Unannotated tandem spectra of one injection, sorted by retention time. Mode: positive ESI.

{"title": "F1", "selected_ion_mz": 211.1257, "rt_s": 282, "mass": [98.0296, 211.1250, 154.0504, 138.1022, 70.0300, 114.0627, 183.1286, 86.0640, 209.1358, 194.1055, 179.0867, 155.1307, 127.0591, 110.0311], "RelativeIntensity": [100, 89, 70, 67, 61, 49, 36, 21, 21, 19, 16, 15, 13, 13]}

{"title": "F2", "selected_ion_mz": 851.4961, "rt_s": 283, "mass": [437.1974, 409.2013, 231.1536, 169.1109, 644.0112, 441.3016, 211.1249, 550.2826, 438.2004, 338.1258, 86.0634, 607.3087, 183.1267, 410.2047], "RelativeIntensity": [100, 58, 53, 46, 43, 42, 41, 38, 33, 30, 18, 18, 17, 13]}

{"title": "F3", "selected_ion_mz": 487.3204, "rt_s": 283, "mass": [487.3199, 445.2755, 485.2951, 129.0763, 70.0311, 229.1366, 120.0523, 446.2697, 263.1223, 186.1038, 249.1053, 148.9888, 136.0506, 130.9733], "RelativeIntensity": [100, 5, 5, 3, 3, 3, 3, 2, 2, 2, 2, 2, 2, 1]}

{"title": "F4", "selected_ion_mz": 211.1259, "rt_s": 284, "mass": [154.0498, 211.1257, 138.1019, 98.0290, 70.0302, 114.0628, 86.0644, 183.1275, 179.0857, 194.1057, 185.0510, 153.0424, 209.1341, 111.9987], "RelativeIntensity": [100, 90, 87, 82, 61, 41, 35, 35, 21, 17, 16, 15, 14, 11]}

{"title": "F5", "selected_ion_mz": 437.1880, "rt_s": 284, "mass": [437.1887, 229.1375, 326.1970, 435.2660, 408.0910, 211.1277, 397.1729, 303.1053, 183.1297, 390.0775, 86.0629, 120.0532, 391.0822, 110.0424], "RelativeIntensity": [100, 23, 18, 17, 16, 12, 11, 11, 11, 8, 7, 7, 7, 6]}

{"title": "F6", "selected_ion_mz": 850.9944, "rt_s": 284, "mass": [437.1974, 231.1532, 169.1110, 441.3019, 409.2044, 550.2844, 644.0115, 438.1963, 211.1254, 338.1271, 183.1291, 551.2916, 324.2182, 341.1739], "RelativeIntensity": [100, 71, 59, 46, 44, 44, 32, 29, 25, 23, 20, 19, 17, 15]}

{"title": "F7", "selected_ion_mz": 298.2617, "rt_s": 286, "mass": [252.2532, 253.2574, 95.0538, 266.9863, 282.2672, 225.0223, 265.0045, 69.0341, 283.0181, 81.0362, 123.0516, 148.9867, 185.0509, 171.0513], "RelativeIntensity": [100, 17, 16, 11, 8, 7, 7, 7, 6, 6, 5, 5, 5, 5]}

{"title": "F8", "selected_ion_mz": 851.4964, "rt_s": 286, "mass": [437.1956, 231.1541, 644.0096, 550.2838, 441.3044, 169.1117, 211.1250, 338.1264, 438.2028, 409.1986, 607.3060, 324.2180, 86.0635, 183.1290], "RelativeIntensity": [100, 68, 42, 33, 33, 32, 30, 29, 25, 25, 20, 17, 15, 15]}

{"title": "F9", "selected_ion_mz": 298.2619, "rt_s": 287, "mass": [252.2522, 253.2569, 95.0551, 105.0040, 130.9750, 97.0687, 93.0382, 109.0706, 283.0168, 266.9813, 81.0385, 225.0267, 120.0551, 83.0512], "RelativeIntensity": [100, 15, 14, 7, 6, 6, 5, 5, 4, 4, 4, 4, 4, 4]}

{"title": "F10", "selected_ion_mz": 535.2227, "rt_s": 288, "mass": [461.1828, 479.1952, 443.1711, 462.1868, 533.3767, 405.1527, 423.1689, 263.1229, 532.3647, 129.0758, 533.3381, 480.1988, 463.1897, 169.1119], "RelativeIntensity": [100, 30, 24, 24, 22, 16, 12, 12, 12, 10, 9, 8, 8, 6]}

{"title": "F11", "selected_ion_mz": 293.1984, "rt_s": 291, "mass": [151.0874, 95.0180, 293.1987, 81.0355, 135.0906, 145.0751, 95.0571, 105.0042, 152.0925, 148.9878, 91.0214, 165.1024, 131.0583, 107.0542], "RelativeIntensity": [100, 30, 11, 8, 7, 7, 7, 7, 7, 6, 6, 6, 6, 6]}

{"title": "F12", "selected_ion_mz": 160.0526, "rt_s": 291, "mass": [130.0386, 160.0522, 115.0260, 143.0461, 132.0534, 131.0419, 117.0286, 103.0249, 92.9884, 142.0402, 158.0367, 106.0001, 94.9848, 112.9617], "RelativeIntensity": [100, 44, 25, 22, 19, 10, 9, 7, 7, 6, 6, 5, 5, 5]}

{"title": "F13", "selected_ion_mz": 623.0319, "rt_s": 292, "mass": [540.0038, 623.0321, 477.9844, 558.0154, 475.9899, 393.9627, 455.9822, 413.9707, 415.9658, 331.9438, 541.0059, 351.9525, 457.9787, 289.9291], "RelativeIntensity": [100, 96, 37, 32, 20, 19, 17, 14, 13, 12, 9, 8, 6, 5]}

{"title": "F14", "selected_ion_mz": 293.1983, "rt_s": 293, "mass": [151.0874, 293.1981, 95.0177, 249.1678, 120.0525, 105.0400, 79.0215, 91.0235, 152.0911, 117.0414, 93.0374, 95.0537, 119.0564, 161.0724], "RelativeIntensity": [100, 16, 16, 11, 10, 8, 8, 7, 7, 7, 7, 7, 7, 7]}

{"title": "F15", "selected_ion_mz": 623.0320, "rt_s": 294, "mass": [540.0037, 623.0308, 477.9849, 558.0145, 393.9625, 475.9897, 455.9811, 413.9699, 415.9669, 331.9432, 351.9497, 541.0060, 289.9306, 457.9782], "RelativeIntensity": [100, 92, 35, 33, 24, 21, 20, 14, 12, 12, 10, 9, 7, 7]}

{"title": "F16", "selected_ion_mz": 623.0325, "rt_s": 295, "mass": [540.0037, 623.0311, 477.9854, 558.0148, 475.9891, 393.9634, 455.9824, 413.9702, 415.9655, 331.9434, 541.0049, 351.9512, 457.9785, 289.9314], "RelativeIntensity": [100, 98, 36, 31, 25, 23, 23, 15, 13, 12, 11, 10, 8, 6]}

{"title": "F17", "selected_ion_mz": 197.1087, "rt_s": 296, "mass": [154.0498, 98.0299, 169.1120, 197.1096, 124.0842, 70.0303, 153.0433, 72.0468, 141.1126, 99.0323, 127.0615, 130.9750, 195.0949, 111.9986], "RelativeIntensity": [100, 53, 52, 50, 47, 29, 21, 20, 15, 9, 7, 7, 7, 7]}

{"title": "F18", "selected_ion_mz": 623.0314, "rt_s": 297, "mass": [623.0316, 540.0034, 477.9852, 558.0139, 475.9890, 393.9628, 455.9822, 413.9698, 415.9655, 541.0069, 331.9425, 351.9509, 289.9319, 457.9779], "RelativeIntensity": [100, 92, 35, 31, 20, 20, 18, 12, 12, 11, 11, 7, 6, 5]}

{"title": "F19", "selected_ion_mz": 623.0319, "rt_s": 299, "mass": [540.0043, 623.0312, 477.9853, 558.0154, 475.9893, 393.9634, 455.9825, 413.9702, 415.9642, 331.9424, 541.0074, 351.9507, 289.9301, 457.9788], "RelativeIntensity": [100, 91, 39, 29, 23, 23, 18, 15, 14, 12, 11, 10, 7, 7]}

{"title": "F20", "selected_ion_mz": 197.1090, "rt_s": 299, "mass": [154.0491, 98.0293, 197.1085, 70.0298, 124.0850, 169.1107, 72.0470, 153.0400, 141.1132, 100.0457, 195.0941, 111.9967, 91.0234, 155.0578], "RelativeIntensity": [100, 46, 46, 42, 40, 26, 14, 14, 13, 11, 9, 8, 6, 6]}

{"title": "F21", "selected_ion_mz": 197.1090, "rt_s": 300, "mass": [154.0496, 98.0294, 70.0300, 197.1088, 124.0848, 169.1114, 153.0431, 141.1120, 72.0460, 152.0838, 155.0521, 100.0462, 135.0680, 126.0510], "RelativeIntensity": [100, 87, 47, 45, 38, 37, 20, 16, 14, 10, 8, 8, 7, 6]}

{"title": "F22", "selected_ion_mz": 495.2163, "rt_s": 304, "mass": [495.2158, 105.0038, 211.0600, 439.1516, 478.2155, 440.1532, 373.1762, 195.0642, 184.0524, 106.0077, 374.1798, 154.9926, 318.1166, 212.0649], "RelativeIntensity": [100, 62, 16, 15, 5, 5, 5, 4, 4, 4, 3, 3, 3, 2]}

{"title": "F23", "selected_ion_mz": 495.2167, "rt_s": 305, "mass": [495.2160, 105.0037, 211.0601, 439.1505, 478.2124, 373.1742, 106.0078, 440.1539, 195.0646, 154.9920, 374.1822, 212.0633, 419.1682, 318.1164], "RelativeIntensity": [100, 77, 16, 14, 6, 6, 5, 4, 4, 3, 3, 2, 2, 2]}

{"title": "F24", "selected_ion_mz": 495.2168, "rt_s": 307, "mass": [495.2161, 105.0042, 211.0613, 439.1524, 106.0076, 478.2146, 440.1535, 373.1742, 212.0636, 195.0660, 479.2139, 374.1819, 154.9929, 318.1193], "RelativeIntensity": [100, 79, 17, 15, 7, 7, 7, 4, 3, 3, 3, 3, 2, 2]}

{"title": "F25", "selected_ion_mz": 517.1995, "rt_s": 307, "mass": [517.1985, 515.3648, 140.0422, 461.1362, 136.0493, 392.1972, 184.0520, 120.0517, 514.3671, 409.2270, 515.2806, 171.0555, 104.0790, 425.1794], "RelativeIntensity": [100, 5, 1, 1, 1, 1, 1, 1, 1, 1, 1, 1, 1, 1]}

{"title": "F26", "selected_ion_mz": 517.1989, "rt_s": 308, "mass": [517.1994, 515.3669, 461.1334, 514.3556, 515.3108, 409.2197, 160.9997, 184.0527, 84.0486, 223.1355, 148.9890, 194.9832, 462.1481, 140.0417], "RelativeIntensity": [100, 8, 5, 3, 2, 1, 1, 1, 1, 1, 1, 1, 1, 1]}

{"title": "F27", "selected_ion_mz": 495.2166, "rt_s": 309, "mass": [495.2163, 105.0039, 211.0615, 439.1516, 478.2121, 493.3086, 106.0071, 440.1568, 154.9917, 373.1756, 171.0422, 441.1526, 374.1884, 177.0668], "RelativeIntensity": [100, 71, 17, 14, 6, 6, 6, 4, 4, 4, 3, 3, 3, 3]}

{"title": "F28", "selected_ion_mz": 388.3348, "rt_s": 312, "mass": [283.2501, 132.0760, 284.2535, 388.3346, 150.0885, 114.0634, 88.0441, 133.0785, 347.1888, 285.2555], "RelativeIntensity": [100, 64, 22, 12, 8, 7, 6, 6, 3, 2]}

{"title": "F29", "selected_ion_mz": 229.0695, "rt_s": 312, "mass": [105.0038, 148.9883, 130.9776, 86.0642, 77.0064, 112.9626, 125.0447, 98.9462, 95.0191, 181.0742, 167.0001, 106.0083, 156.0610, 134.9689], "RelativeIntensity": [100, 13, 11, 11, 11, 10, 10, 10, 7, 7, 6, 5, 5, 5]}

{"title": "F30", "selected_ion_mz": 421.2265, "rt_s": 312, "mass": [421.2273, 321.1330, 146.9571, 419.1765, 221.0377, 130.9750, 322.1388, 148.9906, 419.2681, 211.1248, 187.0094, 140.0441, 167.0017, 112.9616], "RelativeIntensity": [100, 98, 62, 61, 50, 35, 22, 20, 15, 15, 11, 10, 10, 7]}

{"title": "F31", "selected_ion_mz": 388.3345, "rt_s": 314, "mass": [283.2504, 132.0753, 284.2561, 388.3330, 114.0617, 150.0899, 133.0793, 70.0298, 151.0918, 148.9907, 130.9757, 167.0015, 386.1764], "RelativeIntensity": [100, 68, 18, 17, 8, 8, 5, 4, 3, 3, 3, 2, 2]}

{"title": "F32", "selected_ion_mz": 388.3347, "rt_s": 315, "mass": [283.2506, 132.0755, 284.2529, 388.3328, 114.0639, 150.0873, 133.0789, 88.0426, 167.0010, 225.0256, 148.9888, 176.9862, 194.9955, 223.0455], "RelativeIntensity": [100, 70, 27, 14, 10, 8, 7, 5, 4, 4, 4, 3, 3, 2]}

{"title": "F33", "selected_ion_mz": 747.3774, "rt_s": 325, "mass": [747.3776, 537.3062, 211.0600, 730.3693, 195.0644, 568.2843, 518.2832, 517.2719, 691.3168, 489.2795, 520.2958, 692.3131, 534.2743, 353.1493], "RelativeIntensity": [100, 3, 2, 2, 2, 2, 2, 2, 2, 1, 1, 1, 1, 1]}

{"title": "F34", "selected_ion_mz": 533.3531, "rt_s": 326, "mass": [533.3530, 531.3613, 421.2234, 404.2003, 309.2715, 530.3437, 263.1252, 120.0528, 422.2283, 411.6679, 252.1047, 531.2807, 176.9694, 167.0005], "RelativeIntensity": [100, 17, 9, 5, 5, 5, 4, 4, 4, 3, 3, 3, 2, 2]}

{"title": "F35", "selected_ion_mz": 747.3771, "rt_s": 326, "mass": [747.3774, 568.2802, 518.2809, 195.0650, 691.3176, 537.3033, 211.0596, 730.3807, 535.2807, 534.2767, 520.3007, 371.1599, 692.3184, 489.2772], "RelativeIntensity": [100, 4, 3, 2, 2, 2, 2, 2, 2, 1, 1, 1, 1, 1]}

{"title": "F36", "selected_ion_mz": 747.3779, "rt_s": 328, "mass": [747.3760, 568.2825, 691.3160, 211.0625, 537.3026, 518.2874, 195.0632, 489.2784, 730.3690, 353.1442, 517.2690, 534.2817, 538.3046, 731.3718], "RelativeIntensity": [100, 4, 3, 3, 3, 2, 2, 2, 2, 2, 2, 2, 2, 2]}

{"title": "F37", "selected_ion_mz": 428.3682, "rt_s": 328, "mass": [309.2674, 310.2712, 428.3680, 311.2812, 99.0134, 97.0703], "RelativeIntensity": [100, 24, 7, 4, 3, 2]}

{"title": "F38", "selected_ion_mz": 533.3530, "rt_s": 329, "mass": [533.3519, 311.2830, 531.3615, 421.2231, 422.2316, 404.1967, 530.3546, 263.1254, 194.9832, 226.1373, 109.0715, 123.0894, 312.2780, 147.0873], "RelativeIntensity": [100, 12, 12, 8, 5, 4, 3, 3, 3, 2, 2, 2, 2, 2]}

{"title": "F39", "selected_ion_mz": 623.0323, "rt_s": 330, "mass": [540.0037, 623.0313, 477.9853, 558.0142, 393.9632, 455.9823, 475.9889, 413.9708, 415.9656, 331.9434, 541.0081, 351.9498, 289.9304, 457.9798], "RelativeIntensity": [100, 92, 37, 32, 24, 22, 22, 16, 15, 12, 10, 9, 8, 6]}

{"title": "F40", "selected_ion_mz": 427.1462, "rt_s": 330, "mass": [309.2685, 427.1458, 310.2718, 211.1236, 165.1429, 120.0514, 93.0385, 99.0132, 83.0529, 295.2477, 325.3254, 201.1021, 311.2812], "RelativeIntensity": [100, 74, 20, 3, 3, 2, 2, 2, 2, 2, 2, 2, 2]}

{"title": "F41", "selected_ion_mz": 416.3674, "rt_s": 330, "mass": [283.2500, 297.2659, 298.2708, 284.2539, 416.3668, 285.2580, 119.0574], "RelativeIntensity": [100, 83, 24, 24, 12, 3, 2]}

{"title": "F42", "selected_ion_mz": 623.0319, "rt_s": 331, "mass": [540.0046, 623.0332, 477.9857, 558.0154, 393.9640, 475.9900, 455.9836, 413.9708, 331.9429, 415.9667, 541.0063, 351.9504, 289.9316, 457.9792], "RelativeIntensity": [100, 97, 37, 30, 24, 21, 20, 15, 13, 11, 11, 9, 7, 6]}

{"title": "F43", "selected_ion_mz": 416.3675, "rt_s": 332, "mass": [283.2500, 297.2673, 284.2535, 298.2699, 416.3646, 285.2566], "RelativeIntensity": [100, 53, 20, 14, 7, 3]}

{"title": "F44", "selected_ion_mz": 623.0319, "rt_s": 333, "mass": [540.0037, 623.0316, 558.0148, 477.9844, 393.9630, 475.9906, 455.9826, 413.9706, 331.9434, 415.9655, 541.0062, 351.9495, 289.9314, 125.9647], "RelativeIntensity": [100, 95, 37, 37, 25, 21, 20, 16, 15, 14, 10, 10, 6, 6]}

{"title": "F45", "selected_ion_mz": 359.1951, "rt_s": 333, "mass": [195.0634, 138.9955, 162.0815, 153.0121, 161.0728, 196.0674, 133.0749, 343.1622, 147.0554, 140.0005, 110.9974, 193.0486, 134.0809, 143.0610], "RelativeIntensity": [100, 73, 31, 30, 27, 14, 13, 12, 11, 8, 8, 8, 7, 7]}

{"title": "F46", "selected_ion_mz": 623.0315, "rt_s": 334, "mass": [540.0037, 623.0314, 477.9857, 558.0144, 393.9629, 475.9890, 455.9825, 415.9663, 413.9708, 331.9445, 541.0059, 351.9511, 289.9303, 457.9788], "RelativeIntensity": [100, 86, 38, 33, 25, 25, 22, 14, 13, 12, 10, 8, 7, 6]}

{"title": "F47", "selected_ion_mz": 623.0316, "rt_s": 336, "mass": [540.0032, 623.0313, 477.9852, 558.0153, 475.9907, 393.9637, 455.9825, 413.9702, 415.9670, 331.9440, 541.0074, 457.9770, 351.9510, 289.9307], "RelativeIntensity": [100, 97, 38, 32, 24, 23, 21, 14, 14, 13, 10, 7, 7, 7]}

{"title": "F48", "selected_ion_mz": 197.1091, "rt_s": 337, "mass": [154.0499, 98.0292, 70.0298, 124.0841, 169.1118, 197.1099, 100.0461, 72.0462, 141.1144, 153.0430, 137.0452, 152.0853, 113.0428, 127.0623], "RelativeIntensity": [100, 83, 45, 43, 41, 36, 14, 13, 11, 11, 9, 6, 6, 6]}

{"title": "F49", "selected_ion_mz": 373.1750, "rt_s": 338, "mass": [195.0641, 138.9957, 153.0130, 162.0811, 161.0731, 373.1750, 149.0722, 177.0694, 178.0768, 179.0844, 196.0676, 133.0755, 193.0478, 119.0577], "RelativeIntensity": [100, 51, 45, 30, 28, 28, 18, 18, 17, 16, 15, 15, 12, 10]}

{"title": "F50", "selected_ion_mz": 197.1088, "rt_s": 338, "mass": [154.0499, 98.0292, 124.0852, 197.1084, 70.0312, 169.1120, 153.0423, 72.0470, 141.1129, 180.0799, 100.0465, 195.0911, 111.9997, 71.0350], "RelativeIntensity": [100, 66, 50, 47, 45, 27, 21, 19, 15, 7, 6, 6, 5, 5]}

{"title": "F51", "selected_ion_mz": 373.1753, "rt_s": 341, "mass": [195.0645, 145.0769, 138.9955, 159.0942, 119.0582, 153.0133, 162.0791, 161.0725, 373.1741, 133.0737, 117.0419, 86.0276, 131.0591, 196.0702], "RelativeIntensity": [100, 83, 54, 47, 41, 34, 33, 29, 29, 25, 23, 20, 20, 17]}

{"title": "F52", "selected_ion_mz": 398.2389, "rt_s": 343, "mass": [398.2373, 297.2661, 340.3425, 283.2516, 396.1562], "RelativeIntensity": [100, 6, 3, 3, 2]}

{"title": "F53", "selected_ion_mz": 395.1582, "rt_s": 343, "mass": [395.1551, 393.2544, 145.0750, 371.2332], "RelativeIntensity": [100, 30, 23, 21]}

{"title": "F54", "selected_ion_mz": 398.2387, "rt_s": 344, "mass": [398.2371, 396.1598, 283.2473, 143.0567], "RelativeIntensity": [100, 7, 7, 3]}

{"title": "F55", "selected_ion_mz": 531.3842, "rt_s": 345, "mass": [531.3846, 311.2836, 312.2863, 529.3464, 102.0621, 408.3304, 263.1244, 283.1332, 349.1675, 437.1901, 129.0793, 311.2229, 171.0493], "RelativeIntensity": [100, 20, 6, 2, 2, 1, 1, 1, 1, 1, 1, 1, 1]}

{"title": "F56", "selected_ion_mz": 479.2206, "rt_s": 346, "mass": [105.0039, 195.0635, 245.0468, 138.9959, 301.1140, 162.0811, 153.0134, 246.0519, 196.0654, 229.0692, 230.0224, 106.0059, 161.0720, 329.1826], "RelativeIntensity": [100, 77, 63, 32, 16, 15, 14, 13, 13, 12, 11, 8, 6, 6]}

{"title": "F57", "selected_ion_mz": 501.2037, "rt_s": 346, "mass": [501.2031, 150.0898, 499.3602, 195.0620, 311.2870, 254.1357, 410.2421, 395.1583, 498.3591], "RelativeIntensity": [100, 11, 8, 7, 6, 6, 6, 6, 5]}

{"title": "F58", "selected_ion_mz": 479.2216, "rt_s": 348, "mass": [195.0641, 105.0043, 245.0480, 138.9964, 153.0138, 301.1151, 246.0504, 106.0069, 230.0249, 302.1194, 162.0802, 229.0688, 193.0475, 161.0724], "RelativeIntensity": [100, 98, 92, 25, 20, 19, 18, 15, 12, 11, 11, 11, 9, 9]}

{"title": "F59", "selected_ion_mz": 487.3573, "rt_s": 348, "mass": [487.3564, 211.0602, 485.1095, 93.0386, 165.0673, 147.0560, 154.9918, 485.3194, 119.0567, 443.2468, 212.0645, 149.0738, 120.0542, 166.0672], "RelativeIntensity": [100, 23, 15, 6, 6, 3, 3, 2, 2, 2, 2, 2, 2, 1]}

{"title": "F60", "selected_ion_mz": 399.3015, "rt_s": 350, "mass": [399.2997, 311.2846, 397.1758, 283.2449, 312.2920, 159.0989], "RelativeIntensity": [100, 21, 12, 4, 3, 2]}

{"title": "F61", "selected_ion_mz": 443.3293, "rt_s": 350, "mass": [443.3290, 325.2999, 326.3017, 171.0410, 327.2047, 169.1125, 230.1430, 120.0513], "RelativeIntensity": [100, 4, 4, 4, 4, 4, 4, 4]}

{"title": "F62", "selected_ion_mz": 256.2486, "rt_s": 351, "mass": [256.2487, 102.0616, 88.0434, 95.0548, 229.0458, 130.0949, 183.0340, 172.1503, 211.0335, 155.0389, 81.0365, 83.0520, 71.0142, 195.0915], "RelativeIntensity": [100, 10, 9, 3, 3, 2, 2, 2, 2, 2, 2, 2, 1, 1]}

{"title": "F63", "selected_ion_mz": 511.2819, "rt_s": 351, "mass": [234.0524, 327.1277, 252.0631, 235.0589, 207.1158, 511.2844, 236.0537, 332.1852, 328.1307, 256.2484, 300.1889, 283.2509, 219.7696, 253.0656], "RelativeIntensity": [100, 33, 28, 22, 19, 15, 12, 12, 12, 9, 8, 8, 7, 7]}

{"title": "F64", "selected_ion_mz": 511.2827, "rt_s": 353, "mass": [234.0511, 252.0616, 327.1274, 207.1177, 256.2499, 283.2503, 511.2773, 235.0565, 300.1934, 236.0524, 136.0493, 257.2542, 183.1262, 365.2117], "RelativeIntensity": [100, 40, 29, 20, 20, 18, 17, 15, 11, 11, 8, 8, 8, 7]}

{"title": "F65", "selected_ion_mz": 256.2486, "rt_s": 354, "mass": [256.2479, 102.0614, 88.0436, 229.0473, 158.1294, 130.0955, 166.9996, 172.1479, 116.0821, 111.0502, 74.0253, 183.0291, 155.0348], "RelativeIntensity": [100, 11, 9, 4, 2, 2, 2, 2, 2, 2, 2, 1, 1]}

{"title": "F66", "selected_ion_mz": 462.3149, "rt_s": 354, "mass": [462.3140, 350.1828, 351.1841, 352.1996, 333.1596, 115.0539], "RelativeIntensity": [100, 20, 3, 3, 1, 1]}

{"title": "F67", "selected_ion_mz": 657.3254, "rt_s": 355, "mass": [657.3264, 105.0043, 360.1817, 640.3297, 263.1228, 211.0611, 601.2575, 283.2497, 89.0271, 641.3176, 169.1108, 602.2791, 197.1100], "RelativeIntensity": [100, 33, 9, 9, 6, 5, 5, 5, 3, 3, 3, 3, 3]}

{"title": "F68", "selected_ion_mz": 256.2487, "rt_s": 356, "mass": [256.2480, 102.0608, 88.0440, 130.0966, 158.1318, 74.0256, 116.0776, 69.0352, 81.0359, 211.0307, 172.1476, 155.0368, 183.0371, 195.0928], "RelativeIntensity": [100, 15, 12, 4, 3, 2, 2, 2, 2, 2, 2, 2, 2, 2]}

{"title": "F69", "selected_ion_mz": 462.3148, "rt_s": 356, "mass": [462.3142, 350.1848, 351.1878, 352.1985, 238.0524, 333.1571, 220.0402], "RelativeIntensity": [100, 15, 5, 2, 1, 1, 1]}

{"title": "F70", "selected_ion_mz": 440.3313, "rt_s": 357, "mass": [152.0467, 180.0439, 311.2829, 181.0295, 229.1387, 181.0480, 109.0355, 153.0498, 154.0639, 182.0620, 438.1901, 437.1836, 137.0336, 211.1267], "RelativeIntensity": [100, 95, 19, 18, 16, 14, 14, 14, 10, 9, 8, 7, 7, 7]}

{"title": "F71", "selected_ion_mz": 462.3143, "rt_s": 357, "mass": [462.3141, 350.1855, 351.1872, 352.1988, 238.0544, 333.1541, 459.3444], "RelativeIntensity": [100, 15, 4, 2, 1, 1, 1]}

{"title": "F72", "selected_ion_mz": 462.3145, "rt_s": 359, "mass": [462.3142, 350.1846, 351.1878, 352.1968, 333.1584, 459.3490, 238.0515], "RelativeIntensity": [100, 14, 2, 2, 1, 1, 1]}

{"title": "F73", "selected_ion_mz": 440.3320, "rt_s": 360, "mass": [152.0470, 180.0444, 311.2837, 181.0302, 153.0493, 154.0622, 438.1898, 153.0297, 229.1381, 182.0609, 109.0348, 312.2843, 81.0370, 437.1848], "RelativeIntensity": [100, 75, 63, 24, 11, 10, 10, 10, 9, 8, 7, 7, 7, 5]}

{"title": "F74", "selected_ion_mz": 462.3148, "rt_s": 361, "mass": [462.3143, 350.1850, 459.3528, 351.1863, 459.3024, 352.1958, 333.1573, 381.2874, 299.0470], "RelativeIntensity": [100, 11, 2, 2, 1, 1, 1, 1, 1]}

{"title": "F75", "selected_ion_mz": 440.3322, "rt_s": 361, "mass": [152.0465, 180.0450, 311.2837, 181.0294, 109.0358, 229.1372, 153.0508, 154.0626, 438.1898, 183.1266, 183.0466, 182.0597, 81.0376, 137.0348], "RelativeIntensity": [100, 78, 66, 20, 18, 16, 10, 10, 9, 7, 7, 6, 6, 6]}

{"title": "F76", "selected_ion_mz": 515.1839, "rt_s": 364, "mass": [515.1793, 256.2500, 283.2513, 512.5024, 513.2712, 513.4983, 257.2481, 304.2525, 368.3433, 513.4026], "RelativeIntensity": [100, 28, 24, 22, 10, 9, 9, 8, 6, 5]}

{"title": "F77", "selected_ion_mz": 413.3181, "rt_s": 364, "mass": [413.3178, 311.2837, 120.0576, 312.2858], "RelativeIntensity": [100, 20, 6, 5]}

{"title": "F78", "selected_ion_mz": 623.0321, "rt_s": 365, "mass": [540.0040, 623.0314, 477.9853, 558.0156, 393.9639, 475.9897, 455.9832, 413.9711, 415.9654, 331.9438, 351.9509, 541.0057, 289.9311, 457.9810], "RelativeIntensity": [100, 99, 37, 35, 23, 21, 21, 15, 15, 11, 10, 9, 7, 6]}

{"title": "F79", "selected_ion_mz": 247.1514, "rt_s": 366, "mass": [124.0599, 148.0638, 120.0541, 154.0502, 70.0299, 107.0299, 98.0277, 165.0921, 125.0580], "RelativeIntensity": [100, 35, 32, 20, 14, 10, 8, 5, 5]}

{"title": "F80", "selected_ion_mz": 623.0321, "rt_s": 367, "mass": [540.0036, 623.0315, 477.9857, 558.0156, 393.9636, 475.9892, 455.9832, 413.9701, 415.9661, 541.0060, 331.9427, 621.2268, 351.9511, 289.9310], "RelativeIntensity": [100, 91, 41, 33, 23, 22, 21, 18, 13, 10, 10, 8, 8, 7]}

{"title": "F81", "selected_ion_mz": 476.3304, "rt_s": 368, "mass": [476.3305, 350.1816, 351.1930, 307.0957, 474.3601], "RelativeIntensity": [100, 6, 4, 4, 3]}

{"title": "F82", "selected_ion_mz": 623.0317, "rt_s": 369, "mass": [540.0038, 623.0317, 477.9854, 558.0146, 393.9632, 475.9899, 455.9832, 415.9663, 413.9712, 331.9433, 541.0062, 351.9509, 289.9295, 621.2302], "RelativeIntensity": [100, 89, 34, 33, 22, 21, 19, 13, 12, 11, 9, 8, 7, 6]}

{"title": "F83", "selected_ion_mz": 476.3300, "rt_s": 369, "mass": [476.3316, 350.1837, 473.3698, 363.1663, 364.1968, 238.0490, 474.3582, 366.2194, 251.0306, 183.1268, 307.0923, 191.0951], "RelativeIntensity": [100, 11, 8, 6, 5, 4, 4, 4, 3, 3, 3, 3]}

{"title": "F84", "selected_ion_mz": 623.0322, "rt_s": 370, "mass": [540.0042, 623.0315, 477.9854, 558.0141, 393.9625, 455.9826, 475.9901, 413.9700, 415.9655, 331.9435, 541.0043, 351.9503, 457.9783, 289.9309], "RelativeIntensity": [100, 99, 37, 34, 22, 21, 21, 16, 16, 11, 10, 10, 7, 7]}

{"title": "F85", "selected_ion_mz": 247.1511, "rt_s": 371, "mass": [124.0596, 120.0537, 154.0493, 148.0625, 165.0908, 172.0879, 125.0612], "RelativeIntensity": [100, 38, 24, 24, 14, 7, 5]}

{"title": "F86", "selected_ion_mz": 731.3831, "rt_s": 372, "mass": [731.3821, 714.3799, 520.2972, 675.3184, 715.3828, 211.0598, 194.9817, 521.3010, 195.0635, 676.3211, 716.3810, 658.3111, 511.1953, 677.3205], "RelativeIntensity": [100, 7, 6, 4, 3, 3, 2, 2, 2, 2, 1, 1, 1, 1]}

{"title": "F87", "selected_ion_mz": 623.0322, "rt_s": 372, "mass": [623.0314, 540.0043, 477.9857, 558.0154, 475.9907, 393.9639, 455.9831, 413.9711, 415.9663, 331.9439, 541.0071, 351.9498, 457.9769, 289.9307], "RelativeIntensity": [100, 95, 34, 32, 22, 21, 20, 12, 11, 11, 10, 6, 6, 5]}

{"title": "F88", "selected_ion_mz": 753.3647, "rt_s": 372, "mass": [753.3646, 558.2753], "RelativeIntensity": [100, 2]}

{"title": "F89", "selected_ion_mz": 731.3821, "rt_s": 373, "mass": [731.3820, 714.3792, 520.2985, 675.3174, 715.3853, 211.0608, 521.3037, 194.9832, 676.3218, 716.3839, 195.0636, 658.3147, 537.3013, 464.2361], "RelativeIntensity": [100, 8, 8, 4, 4, 3, 3, 2, 2, 2, 2, 1, 1, 1]}

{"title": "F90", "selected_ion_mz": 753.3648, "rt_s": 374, "mass": [753.3650, 558.2764, 559.2742], "RelativeIntensity": [100, 1, 1]}

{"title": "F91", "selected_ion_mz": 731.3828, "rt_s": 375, "mass": [731.3818, 714.3785, 520.2987, 675.3173, 194.9835, 715.3815, 521.3032, 676.3235, 211.0596, 716.3824, 195.0628, 464.2313, 658.3121, 522.3002], "RelativeIntensity": [100, 7, 7, 4, 3, 3, 2, 2, 2, 1, 1, 1, 1, 1]}

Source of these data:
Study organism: Skin microbe isolates
Instrument: impact HD
Material: culture extract of skin isolate
Extract: SPE HLB, 100% MeOH elution
Medium: TSB
Setting: human skin isolate
Dataset: Human Skin Microbiome Isolates
Accession: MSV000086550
